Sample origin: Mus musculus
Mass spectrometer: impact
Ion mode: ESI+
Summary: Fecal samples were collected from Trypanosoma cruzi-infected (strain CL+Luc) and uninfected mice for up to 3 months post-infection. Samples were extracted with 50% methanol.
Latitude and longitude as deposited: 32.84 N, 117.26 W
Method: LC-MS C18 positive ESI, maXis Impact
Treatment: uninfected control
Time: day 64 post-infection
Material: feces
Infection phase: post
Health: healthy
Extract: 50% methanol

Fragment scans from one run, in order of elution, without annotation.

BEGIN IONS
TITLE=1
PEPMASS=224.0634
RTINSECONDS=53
84.0853 26
106.0698 48
107.0547 23
116.0546 134
134.0650 261
136.0432 24
144.0498 196
162.0595 999
163.0627 51
164.0392 80
178.0772 28
184.9719 22
END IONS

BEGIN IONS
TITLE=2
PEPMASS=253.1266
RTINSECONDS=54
84.0896 175
86.1011 115
110.0808 118
119.0525 200
120.0863 341
123.0492 271
136.0777 999
137.0500 353
147.0490 141
149.0740 165
161.0735 143
162.0589 309
163.0571 122
165.0588 405
193.0660 163
216.9464 110
219.9958 99
234.9546 661
END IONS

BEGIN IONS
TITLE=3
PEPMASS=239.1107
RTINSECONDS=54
81.0387 74
84.0872 81
91.0595 163
116.0521 51
118.0697 53
119.0533 218
123.0480 178
130.0925 67
132.0477 67
136.0800 999
146.0635 80
147.0493 150
150.0590 631
151.0641 80
162.0590 421
165.0595 362
203.9399 63
208.0315 61
END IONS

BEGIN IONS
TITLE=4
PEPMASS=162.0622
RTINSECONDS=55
79.0600 122
89.0438 615
91.0596 268
103.0591 595
104.0557 188
105.0510 274
106.0709 191
107.0543 296
115.0590 195
116.0552 999
117.0610 160
120.0856 515
133.0580 117
134.0650 539
144.0511 399
160.0415 102
160.0800 115
162.0587 511
END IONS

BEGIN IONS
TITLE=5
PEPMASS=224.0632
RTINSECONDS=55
106.0706 28
107.0538 38
116.0544 126
134.0644 213
144.0497 169
162.0595 999
163.0616 60
164.0392 86
174.9886 21
END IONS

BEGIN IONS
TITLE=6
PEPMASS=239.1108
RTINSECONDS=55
84.0862 61
91.0581 102
95.0541 69
119.0541 248
123.0492 264
129.1066 55
132.0487 79
133.0566 51
134.0629 65
136.0801 999
146.0634 47
146.0991 46
147.0489 176
150.0595 744
162.0587 441
165.0581 288
169.9371 57
203.9415 55
END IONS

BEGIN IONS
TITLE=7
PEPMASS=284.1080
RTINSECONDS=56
84.0866 36
110.0752 36
116.0763 21
118.0705 45
120.0864 34
130.0713 23
135.0347 99
136.0799 75
144.0850 50
146.0650 128
152.0606 999
153.0464 96
159.0938 23
162.0598 60
165.0571 35
188.0753 130
224.0309 21
263.9115 22
END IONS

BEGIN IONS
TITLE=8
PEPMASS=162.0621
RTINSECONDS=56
77.0449 125
79.0590 156
89.0446 542
91.0594 136
103.0599 518
104.0540 224
105.0510 260
106.0697 146
107.0536 267
115.0585 149
116.0545 999
117.0624 244
120.0855 475
132.0465 105
133.0564 298
134.0648 616
144.0511 273
162.0594 372
END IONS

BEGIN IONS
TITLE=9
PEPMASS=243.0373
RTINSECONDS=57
84.0878 58
107.0546 65
116.0523 85
120.0859 177
130.0930 57
134.0637 319
144.0479 80
151.0641 144
162.0596 999
163.0616 119
172.0109 102
188.0377 52
190.0216 101
199.0430 91
208.0328 346
226.0423 223
236.0263 81
238.0043 72
END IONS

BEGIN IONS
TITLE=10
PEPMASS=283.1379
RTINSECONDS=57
84.0882 75
103.0614 87
110.0773 59
118.0685 93
120.0857 633
135.0341 157
136.0813 138
137.0818 56
144.0846 67
146.0648 330
152.0613 999
153.0444 133
153.0659 56
162.0609 146
165.0614 134
188.0757 240
238.0077 60
263.9093 75
END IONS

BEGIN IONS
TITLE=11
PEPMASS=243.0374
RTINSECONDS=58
84.0856 168
110.0762 133
116.0541 125
120.0863 180
129.1066 110
134.0640 279
144.0517 139
150.0564 120
151.0618 194
162.0593 999
163.0618 178
166.0897 133
172.0139 118
190.0222 148
208.0306 307
226.0404 220
236.0260 138
238.0073 136
END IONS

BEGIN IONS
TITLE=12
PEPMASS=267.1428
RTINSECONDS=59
84.0868 61
86.1025 85
100.0805 59
103.0589 85
110.0760 97
120.0859 942
123.0489 84
135.0344 67
136.0688 146
137.0506 499
150.0605 92
152.0611 999
153.0448 106
153.0662 79
166.0906 65
198.0168 167
216.0296 60
221.1675 53
END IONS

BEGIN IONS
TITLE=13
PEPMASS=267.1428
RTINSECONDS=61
84.0869 46
103.0594 72
107.0526 38
120.0853 939
121.0892 39
135.0349 110
136.0701 48
137.0495 231
145.0332 38
152.0613 999
153.0444 103
153.0624 85
165.0592 41
166.0885 52
183.1179 38
191.0520 43
198.0196 46
244.0252 43
END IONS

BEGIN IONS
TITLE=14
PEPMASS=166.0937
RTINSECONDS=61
77.0447 37
79.0604 45
91.0598 74
93.0753 69
95.0549 51
103.0595 768
104.0627 45
105.0499 112
107.0543 23
119.0776 22
120.0857 999
121.0890 54
END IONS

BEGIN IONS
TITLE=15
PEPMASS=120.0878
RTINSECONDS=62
77.0449 355
78.0461 33
91.0593 469
93.0746 33
95.0548 434
96.0588 26
102.0509 80
103.0597 999
104.0616 75
105.0499 775
106.0523 46
118.0705 112
120.0840 141
END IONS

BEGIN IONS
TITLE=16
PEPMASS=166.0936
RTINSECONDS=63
77.0449 44
79.0603 46
91.0600 78
93.0754 79
95.0546 50
103.0595 773
104.0627 42
105.0500 121
107.0539 23
119.0775 22
120.0858 999
121.0890 55
END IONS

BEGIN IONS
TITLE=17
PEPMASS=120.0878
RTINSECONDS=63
65.0447 40
77.0443 353
78.0504 27
80.0565 26
91.0601 411
92.0624 64
93.0709 40
95.0542 291
96.0579 27
102.0526 42
103.0593 999
104.0616 83
105.0502 682
106.0532 47
118.0703 98
120.0854 139
END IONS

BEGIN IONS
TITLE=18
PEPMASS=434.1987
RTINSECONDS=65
112.0438 147
127.0917 500
129.1437 168
159.0619 174
169.1016 999
170.1055 132
183.1168 189
201.0730 733
240.1718 214
257.1974 119
272.1427 169
282.1355 114
289.1703 164
323.1603 524
374.1723 137
392.1814 493
416.1796 180
417.1649 128
END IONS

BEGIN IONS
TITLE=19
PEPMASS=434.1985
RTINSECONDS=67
127.0927 265
159.0644 120
169.1015 999
183.1171 141
201.0731 753
235.0598 98
240.1764 129
257.2017 164
272.1457 253
289.1769 146
291.1897 91
304.1151 119
306.1317 257
323.1584 295
374.1721 186
392.1812 425
416.1830 269
417.1646 109
END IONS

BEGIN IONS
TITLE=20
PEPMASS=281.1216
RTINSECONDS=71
70.0716 78
84.0863 117
103.0598 114
110.0749 78
120.0861 999
121.0900 124
130.0926 75
134.0668 85
136.0798 87
151.1283 154
158.0635 56
165.0571 54
219.1877 67
235.1487 53
235.1830 282
236.1838 110
247.0180 180
263.9062 105
END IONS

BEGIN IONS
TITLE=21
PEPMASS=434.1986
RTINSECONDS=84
72.0869 96
112.1173 93
127.0912 426
151.0912 101
159.0631 192
169.1015 999
201.0740 754
235.0600 97
240.1752 178
257.1998 184
272.1453 143
289.1739 125
306.1337 146
323.1592 349
374.1698 194
392.1797 357
416.1821 239
417.1671 103
END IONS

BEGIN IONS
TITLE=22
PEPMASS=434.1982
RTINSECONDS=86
112.1166 54
127.0912 175
151.0916 56
159.0631 93
169.1020 467
201.0734 311
235.0602 69
240.1726 62
257.2001 112
272.1457 84
289.1718 87
306.1350 67
323.1608 160
374.1733 84
392.1809 186
393.1815 53
416.1820 94
434.1919 999
END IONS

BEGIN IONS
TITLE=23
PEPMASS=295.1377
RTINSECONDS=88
70.0720 42
84.0883 113
86.1017 50
103.0589 117
107.0536 86
110.0763 70
120.0853 999
121.0893 90
128.0527 42
130.0575 54
130.0895 52
147.1157 42
148.0658 42
166.0765 53
206.1200 263
END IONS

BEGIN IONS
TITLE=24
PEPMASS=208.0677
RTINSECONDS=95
84.9642 61
91.0593 57
103.0609 38
107.0538 41
117.0623 50
118.0692 101
128.0542 503
138.9675 63
144.0474 109
146.0643 999
147.0686 81
148.0445 72
156.9792 135
160.0438 44
162.0604 214
174.9891 289
176.9874 40
184.9743 100
END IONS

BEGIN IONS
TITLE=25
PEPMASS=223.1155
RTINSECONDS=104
91.0610 52
103.0599 199
107.0541 57
108.0734 68
110.0831 55
120.0859 999
121.0299 66
121.0885 67
129.1069 60
130.0695 101
132.0866 88
134.0655 186
158.0639 54
170.9691 60
174.9868 133
184.9756 133
185.0867 99
186.0921 84
END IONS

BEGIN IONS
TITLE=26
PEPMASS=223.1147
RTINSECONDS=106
84.0836 41
84.9657 49
93.0760 59
103.0583 230
120.0856 999
121.0729 52
121.0865 59
130.0685 93
134.0643 155
146.0635 92
152.9589 45
156.9794 55
174.9905 128
184.9759 55
185.0869 87
186.0999 74
END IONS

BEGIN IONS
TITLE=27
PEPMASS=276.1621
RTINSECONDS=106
84.0511 72
84.0877 74
86.1017 254
132.1061 170
136.0789 47
143.1232 148
145.0652 48
189.1282 56
198.9367 66
203.9457 53
204.0925 53
216.9431 140
230.9356 54
234.9554 999
235.9540 71
236.9492 51
252.9644 282
254.9668 46
END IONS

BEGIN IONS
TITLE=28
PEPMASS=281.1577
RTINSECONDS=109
72.0867 454
73.0849 69
84.0871 123
91.0605 171
116.0754 122
119.0545 191
123.0489 148
123.0863 71
133.0757 92
134.0633 77
136.0803 999
147.0478 134
150.0851 104
165.0598 440
176.0750 86
182.0855 249
263.9100 98
281.1541 194
END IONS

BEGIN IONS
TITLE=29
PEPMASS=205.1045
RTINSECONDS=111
91.0602 90
107.0553 69
115.0591 219
117.0684 100
118.0699 962
130.0705 216
132.0861 259
138.9686 89
142.0696 184
143.0777 353
144.0857 492
146.0650 999
156.9792 74
159.0969 210
170.0644 188
174.9894 286
184.9736 87
188.0761 295
END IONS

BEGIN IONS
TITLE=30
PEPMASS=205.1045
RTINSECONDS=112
91.0592 76
115.0597 154
117.0620 140
118.0704 999
119.0728 68
130.0696 198
132.0851 332
142.0692 215
143.0773 407
144.0854 523
146.0644 980
147.0681 53
155.0670 45
159.0971 141
170.0650 187
174.9898 115
184.9737 48
188.0751 161
END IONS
